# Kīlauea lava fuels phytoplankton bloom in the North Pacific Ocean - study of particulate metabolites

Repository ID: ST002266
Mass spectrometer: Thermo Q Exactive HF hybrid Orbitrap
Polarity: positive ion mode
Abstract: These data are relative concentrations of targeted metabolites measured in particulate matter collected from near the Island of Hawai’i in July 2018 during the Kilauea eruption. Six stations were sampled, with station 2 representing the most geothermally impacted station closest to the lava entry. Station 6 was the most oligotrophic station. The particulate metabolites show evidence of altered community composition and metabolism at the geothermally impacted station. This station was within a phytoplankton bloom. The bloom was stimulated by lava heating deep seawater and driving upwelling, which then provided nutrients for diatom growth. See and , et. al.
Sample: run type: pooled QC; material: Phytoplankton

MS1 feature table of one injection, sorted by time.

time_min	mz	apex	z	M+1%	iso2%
9.06	275.450	1.1e5	-	-	-
9.06	141.014	9.3e4	-	-	-
9.06	111.538	7.5e4	-	-	-
9.06	112.037	4.9e4	-	-	-
9.06	102.301	3.6e4	-	-	-
9.06	318.281	3.3e4	-	-	-
9.07	274.035	4.9e4	-	-	-
9.07	296.256	4.4e4	-	-	-
9.07	274.511	3.2e4	-	-	-
9.08	200.991	4.1e4	-	-	-
9.08	227.200	4.0e4	-	-	-
9.08	157.028	2.5e5	-	-	-
9.08	103.532	5.4e4	-	-	-
9.08	207.018	3.3e4	-	-	-
9.09	186.222	1.2e5	1	22	-
9.09	95.050	1.8e5	-	-	-
9.09	139.075	3.0e4	-	-	-
9.11	112.520	3.1e4	-	-	-
9.12	102.533	4.0e5	-	-	-
9.12	94.546	1.3e5	-	-	-
9.12	208.615	3.4e4	-	-	-
9.12	254.211	6.8e4	-	-	-
9.12	255.195	3.9e4	-	-	-
9.12	109.102	3.8e4	-	-	-
9.13	272.222	1.0e5	1	20	-
9.13	209.190	8.6e4	-	-	-
9.13	309.170	3.2e4	-	-	-
9.14	393.286	7.1e5	1	24	-
9.14	376.259	6.4e5	1	23	-
9.14	421.317	1.4e5	1	24	-
9.14	398.241	5.7e4	-	-	-
9.15	131.035	3.2e4	-	-	-
9.16	140.021	5.0e5	-	-	-
9.16	156.991	1.7e5	-	-	-
9.16	90.009	4.4e4	-	-	-
9.16	198.017	3.9e4	-	-	-
9.16	196.152	3.5e4	-	-	-
9.16	183.988	4.0e4	-	-	-
9.17	102.092	6.7e4	-	-	-
9.17	110.521	1.8e5	-	-	-
9.18	95.050	1.8e5	-	-	-
9.18	274.090	4.0e4	-	-	-
9.18	272.258	3.2e4	-	-	-
9.19	94.546	1.5e5	-	-	-
9.20	156.991	1.7e5	-	-	-
9.20	209.077	1.0e5	-	-	-
9.20	197.020	5.7e4	-	-	-
9.20	188.563	2.3e5	-	-	-
9.20	102.092	7.3e4	-	-	-
9.20	102.026	5.5e4	-	-	-
9.21	95.050	1.8e5	-	-	-
9.21	130.159	3.5e4	-	-	-
9.21	318.300	4.9e5	1	20	-
9.21	111.021	4.7e5	-	-	-
9.21	167.548	8.6e4	-	-	-
9.21	289.176	3.6e4	-	-	-
9.22	102.042	5.1e4	-	-	-
9.23	178.123	2.2e5	-	-	-
9.23	295.190	1.7e5	1	18	-
9.23	94.546	1.2e5	-	-	-
9.23	341.196	4.1e4	-	-	-
9.23	249.185	3.8e4	-	-	-
9.23	156.991	1.8e5	-	-	-
9.23	102.092	6.4e4	-	-	-
9.23	208.099	4.2e4	-	-	-
9.24	188.563	1.9e5	-	-	-
9.24	288.253	6.5e4	-	-	-
9.24	102.042	5.6e4	-	-	-
9.24	122.558	3.0e4	-	-	-
9.25	209.573	3.2e4	-	-	-
9.25	321.242	3.1e4	-	-	-
9.26	183.988	3.8e4	-	-	-
9.28	111.021	5.0e5	-	-	-
9.29	215.089	8.9e4	-	-	-
9.29	154.005	6.1e4	-	-	-
9.29	244.263	9.4e4	-	-	-
9.29	102.092	7.3e4	-	-	-
9.29	415.211	4.3e4	-	-	-
9.30	103.956	2.1e5	-	-	-
9.30	144.996	3.5e4	-	-	-
9.30	209.077	8.6e4	-	-	-
9.31	293.930	3.1e4	-	-	-
9.31	111.023	3.0e4	-	-	-
9.32	95.050	1.8e5	-	-	-
9.32	156.991	2.0e5	-	-	-
9.33	188.563	2.1e5	-	-	-
9.33	197.020	6.7e4	-	-	-
9.33	200.991	3.8e4	-	-	-
9.33	94.546	1.5e5	-	-	-
9.34	102.043	3.9e4	-	-	-
9.34	156.991	1.6e5	-	-	-
9.34	292.959	6.3e4	-	-	-
9.35	288.939	6.2e4	-	-	-
9.35	321.242	4.4e4	-	-	-
9.35	99.014	3.2e4	-	-	-
9.35	102.092	6.5e4	-	-	-
9.35	141.983	4.8e4	-	-	-
9.36	102.301	4.1e4	-	-	-
9.36	101.769	3.8e4	-	-	-
9.36	254.248	9.0e4	-	-	-
9.36	200.237	5.2e4	-	-	-
9.36	183.988	4.2e4	-	-	-
9.36	460.194	3.6e4	-	-	-
9.37	188.563	1.8e5	-	-	-
9.37	156.991	1.7e5	-	-	-
9.37	95.050	1.6e5	-	-	-
9.37	174.034	8.7e4	-	-	-
9.38	222.619	6.2e4	-	-	-
9.38	227.201	3.1e4	-	-	-
9.39	188.563	1.9e5	-	-	-
9.39	198.185	5.0e4	-	-	-
9.40	243.196	6.7e4	-	-	-
9.41	111.522	4.8e4	-	-	-
9.41	94.546	1.3e5	-	-	-
9.41	223.013	3.2e4	-	-	-
9.42	183.988	3.8e4	-	-	-
9.42	244.227	5.1e4	-	-	-
9.42	222.620	5.1e4	-	-	-
9.44	288.253	1.5e5	1	21	-
9.45	111.023	3.1e4	-	-	-
9.46	102.301	3.3e4	-	-	-
9.47	225.029	2.3e5	-	-	-
9.47	103.038	1.0e5	-	-	-
9.47	102.044	3.2e4	-	-	-
9.47	102.026	4.6e4	-	-	-
9.47	183.988	3.8e4	-	-	-
9.48	111.021	4.6e5	-	-	-
9.48	276.989	4.7e4	-	-	-
9.49	293.930	3.1e4	-	-	-
9.50	156.991	1.6e5	-	-	-
9.50	321.242	4.1e4	-	-	-
9.50	94.546	1.2e5	-	-	-
9.50	102.092	6.4e4	-	-	-
9.50	288.290	5.3e4	-	-	-
9.51	143.011	2.7e5	-	-	-
9.51	95.050	1.5e5	-	-	-
9.51	111.021	4.7e5	-	-	-
9.51	188.563	1.8e5	2	17	-
9.51	239.128	6.8e4	-	-	-
9.53	95.050	1.3e5	-	-	-
9.53	102.042	6.4e4	-	-	-
9.55	222.619	5.5e4	-	-	-
9.55	169.009	6.3e4	-	-	-
9.55	264.964	3.8e4	-	-	-
9.55	213.018	3.5e4	-	-	-
9.56	211.169	5.2e4	-	-	-
9.56	102.043	4.4e4	-	-	-
9.56	92.523	3.4e4	-	-	-
9.58	156.991	1.8e5	-	-	-
9.58	94.546	1.5e5	-	-	-
9.58	222.620	5.7e4	-	-	-
9.58	223.064	4.5e4	-	-	-
9.59	119.086	8.0e4	-	-	-
9.59	432.238	5.6e5	1	29	-
9.60	460.270	2.9e5	1	26	-
9.60	437.194	6.6e4	-	-	-
9.60	281.138	4.4e4	-	-	-
9.60	102.301	3.5e4	-	-	-
9.60	135.081	3.4e4	-	-	-
9.61	297.242	5.6e4	-	-	-
9.62	188.563	1.8e5	-	-	-
9.63	103.956	2.1e5	-	-	-
9.63	111.021	4.6e5	-	-	-
9.63	258.279	1.9e5	1	22	-
9.63	288.290	6.9e4	-	-	-
9.63	251.164	5.6e4	-	-	-
9.64	209.573	3.2e4	-	-	-
9.65	156.991	1.7e5	-	-	-
9.65	102.092	7.3e4	-	-	-
9.65	111.522	5.2e4	-	-	-
9.66	95.050	1.6e5	-	-	-
9.66	99.014	3.2e4	-	-	-
9.67	156.991	1.7e5	-	-	-
9.67	131.035	4.1e4	-	-	-
9.67	144.996	3.5e4	-	-	-
9.68	233.190	7.0e4	-	-	-
9.68	102.026	6.2e4	-	-	-
9.68	293.211	8.1e4	1	21	-
9.68	183.989	3.7e4	-	-	-
9.69	200.991	3.7e4	-	-	-
9.69	103.956	2.0e5	-	-	-
9.69	94.546	1.4e5	-	-	-
9.70	256.227	4.7e4	-	-	-
9.70	282.206	4.7e4	-	-	-
9.70	102.301	4.0e4	-	-	-
9.70	183.988	3.8e4	-	-	-
9.71	156.991	1.6e5	-	-	-
9.71	95.050	1.6e5	-	-	-
9.71	222.620	6.1e4	-	-	-
9.71	101.769	4.1e4	-	-	-
9.72	169.009	5.8e4	-	-	-
9.73	102.092	6.7e4	-	-	-
9.73	325.201	5.6e4	-	-	-
9.74	183.989	3.8e4	-	-	-
9.74	214.253	7.1e4	-	-	-
9.75	148.034	3.1e4	-	-	-
9.76	149.060	2.1e5	1	11	-
9.76	337.105	9.0e4	-	-	-
9.76	332.149	6.1e4	-	-	-
9.76	315.123	5.7e4	-	-	-
9.77	102.092	6.9e4	-	-	-
9.78	276.933	3.2e4	-	-	-
9.79	142.004	3.1e4	-	-	-
9.79	304.285	4.3e4	-	-	-
9.80	293.211	7.2e4	-	-	-
9.80	102.026	5.4e4	-	-	-
9.80	297.243	3.6e4	-	-	-
9.80	332.280	3.9e4	-	-	-
9.81	474.210	4.6e4	-	-	-
9.83	102.042	5.7e4	-	-	-
9.83	199.008	3.0e4	-	-	-
9.84	188.563	1.7e5	-	-	-
9.84	115.016	3.0e4	-	-	-
9.85	102.027	6.1e4	-	-	-
9.85	204.138	3.0e4	-	-	-
9.86	131.035	3.7e4	-	-	-
9.86	111.024	3.3e4	-	-	-
9.86	209.154	4.2e4	-	-	-
9.86	122.536	3.5e4	-	-	-
9.87	111.522	4.7e4	-	-	-
9.87	234.162	3.5e4	-	-	-
9.87	267.172	3.3e4	-	-	-
9.88	280.191	2.2e5	1	19	-
9.89	94.546	1.1e5	-	-	-
9.89	141.984	4.1e4	-	-	-
9.91	101.769	3.7e4	-	-	-
9.92	94.547	1.3e5	-	-	-
9.92	200.201	7.1e4	-	-	-
9.92	102.042	5.2e4	-	-	-
9.92	169.009	4.8e4	-	-	-
9.92	122.558	3.3e4	-	-	-
9.93	94.546	1.3e5	-	-	-
9.93	188.563	1.7e5	-	-	-
9.94	156.984	6.5e5	-	-	-
9.94	95.050	1.4e5	-	-	-
9.96	222.620	5.6e4	-	-	-
9.96	102.092	7.1e4	-	-	-
9.97	111.021	4.8e5	-	-	-
9.97	103.956	2.2e5	-	-	-
9.97	336.869	3.9e4	-	-	-
9.97	102.301	3.6e4	-	-	-
9.97	295.191	3.8e4	-	-	-
9.98	277.180	4.3e4	-	-	-
9.98	156.991	1.8e5	-	-	-
9.99	169.009	5.7e4	-	-	-
9.99	141.983	3.5e4	-	-	-
9.99	141.022	3.1e4	-	-	-
10.00	94.546	1.5e5	-	-	-
10.00	102.092	6.7e4	-	-	-
10.00	90.507	3.9e4	-	-	-
10.00	267.918	3.2e4	-	-	-
10.01	126.005	7.3e4	-	-	-
10.01	90.009	3.1e4	-	-	-
10.02	125.045	5.9e4	-	-	-
10.02	274.036	4.4e4	-	-	-
10.02	210.035	3.1e4	-	-	-
10.03	315.196	6.7e4	1	33	-
10.04	302.305	2.7e5	1	20	-
10.04	113.017	4.4e4	-	-	-
10.04	295.227	3.7e4	-	-	-
10.05	110.522	6.9e5	-	-	-
10.05	199.988	6.5e5	-	-	-
10.05	111.021	6.3e5	-	-	-
10.05	109.023	5.3e5	-	-	-
10.05	156.991	2.1e5	-	-	-
10.05	111.092	1.0e5	-	-	-
10.05	113.108	5.2e4	-	-	-
10.05	99.014	3.7e4	-	-	-
10.05	111.519	3.1e4	-	-	-
10.06	102.092	6.3e4	-	-	-
10.07	188.563	1.4e5	-	-	-
10.07	95.050	1.2e5	-	-	-
10.07	258.279	3.2e4	-	-	-
10.08	149.023	4.6e5	1	9	-
10.08	102.092	6.8e4	-	-	-
10.08	222.619	5.7e4	-	-	-
10.08	141.983	4.3e4	-	-	-
10.08	167.034	3.7e4	-	-	-
10.08	112.037	3.5e4	-	-	-
10.08	279.159	1.8e5	1	17	-
10.09	94.547	1.3e5	-	-	-
10.09	190.050	6.6e4	-	-	-
10.09	95.050	1.2e5	-	-	-
10.09	183.988	3.5e4	-	-	-
10.09	101.769	3.5e4	-	-	-
10.09	102.301	3.2e4	-	-	-
10.10	199.988	6.1e5	-	-	-
10.10	215.089	6.3e4	-	-	-
10.10	220.079	3.2e4	-	-	-
10.11	155.107	1.1e5	-	-	-
10.11	102.026	6.3e4	-	-	-
10.11	102.026	4.7e4	-	-	-
10.12	269.211	2.6e5	1	17	-
10.12	223.206	6.8e4	-	-	-
10.12	113.518	3.7e4	-	-	-
10.12	251.201	6.7e4	-	-	-
10.13	156.991	1.7e5	-	-	-
10.13	209.077	7.9e4	-	-	-
10.13	111.522	5.7e4	-	-	-
10.13	144.996	3.3e4	-	-	-
10.13	188.563	1.8e5	-	-	-
10.14	131.035	3.8e4	-	-	-
10.14	255.232	3.3e4	-	-	-
10.15	95.050	1.3e5	-	-	-
10.15	94.546	1.2e5	-	-	-
10.15	173.916	7.8e4	-	-	-
10.15	151.005	3.1e4	-	-	-
10.16	102.092	8.1e4	-	-	-
10.16	200.991	4.2e4	-	-	-
10.18	111.541	2.8e5	-	-	-
10.18	114.092	3.2e5	-	-	-
10.18	209.077	7.5e4	-	-	-
10.19	156.991	1.5e5	-	-	-
10.19	258.279	2.0e5	1	16	-
10.19	342.192	3.7e4	-	-	-
10.19	122.536	3.2e4	-	-	-
10.21	95.050	1.1e5	-	-	-
10.21	213.018	3.2e4	-	-	-
10.22	325.237	7.1e4	1	19	-
10.22	307.227	3.8e4	-	-	-
10.22	102.092	7.2e4	-	-	-
10.23	200.991	4.0e4	-	-	-
10.23	163.001	3.7e4	-	-	-
10.23	111.024	3.0e4	-	-	-
10.24	94.546	1.4e5	-	-	-
10.24	222.620	4.9e4	-	-	-
10.24	111.522	4.6e4	-	-	-
10.24	165.055	1.0e5	-	-	-
10.24	183.988	3.4e4	-	-	-
10.25	221.117	3.3e5	1	13	-
10.25	147.044	1.6e5	-	-	-
10.25	156.991	1.5e5	-	-	-
10.25	219.607	6.6e4	-	-	-
10.25	240.120	5.1e4	-	-	-
10.25	99.014	3.3e4	-	-	-
10.25	259.169	8.4e4	-	-	-
10.25	203.107	5.2e4	-	-	-
10.25	258.243	4.4e4	-	-	-
10.25	180.022	3.7e4	-	-	-
10.25	119.049	3.1e4	-	-	-
10.26	102.092	7.2e4	-	-	-
10.26	115.016	4.4e4	-	-	-
10.27	144.968	3.0e4	-	-	-
10.28	209.077	8.3e4	-	-	-
10.29	103.956	2.3e5	-	-	-
10.29	95.050	1.1e5	-	-	-
10.29	123.547	4.4e4	-	-	-
10.29	190.058	3.5e4	-	-	-
10.29	183.988	3.4e4	-	-	-
10.29	131.035	3.0e4	-	-	-
10.29	181.048	1.7e5	-	-	-
10.29	399.251	8.7e4	1	20	-
10.30	102.092	6.6e4	-	-	-
10.30	181.041	3.7e4	-	-	-
10.31	95.050	1.1e5	-	-	-
10.31	199.988	5.6e5	1	7	-
10.31	305.269	4.7e4	-	-	-
10.31	111.522	4.3e4	-	-	-
10.31	327.251	3.9e4	-	-	-
10.32	322.295	5.5e4	-	-	-
10.32	101.769	3.7e4	-	-	-
10.32	102.301	3.5e4	-	-	-
10.32	715.064	3.3e4	-	-	-
10.32	261.243	4.3e4	-	-	-
10.33	197.020	6.9e4	-	-	-
10.34	163.075	8.2e4	-	-	-
10.34	131.035	4.3e4	-	-	-
10.35	95.050	1.2e5	-	-	-
10.35	183.988	3.9e4	-	-	-
10.35	156.991	1.6e5	-	-	-
10.35	343.154	3.1e4	-	-	-
10.36	158.981	2.1e5	-	-	-
10.36	188.563	1.8e5	-	-	-
10.36	111.021	4.6e5	-	-	-
10.36	268.881	6.0e4	-	-	-
10.37	113.964	2.8e5	-	-	-
10.37	111.522	3.4e4	-	-	-
10.37	111.021	4.1e5	-	-	-
10.37	209.077	7.0e4	-	-	-
10.38	199.988	5.7e5	1	5	-
10.38	110.519	1.4e5	-	-	-
10.38	293.175	1.2e5	1	21	-
10.38	92.523	3.2e4	-	-	-
10.39	94.546	1.4e5	-	-	-
10.39	102.043	4.5e4	-	-	-
10.40	111.021	4.4e5	-	-	-
10.40	102.092	8.3e4	-	-	-
10.40	274.090	3.4e4	-	-	-
10.40	218.157	3.0e4	-	-	-
10.41	135.044	3.4e4	-	-	-
10.41	209.573	3.3e4	-	-	-
10.42	271.227	1.2e5	1	17	-
10.42	102.026	4.9e4	-	-	-
10.42	122.536	3.2e4	-	-	-
10.42	111.541	2.8e5	-	-	-
10.42	188.563	1.7e5	-	-	-
10.43	103.956	2.1e5	-	-	-
10.43	146.519	4.3e4	-	-	-
10.44	183.988	3.5e4	-	-	-
10.45	141.984	4.9e4	-	-	-
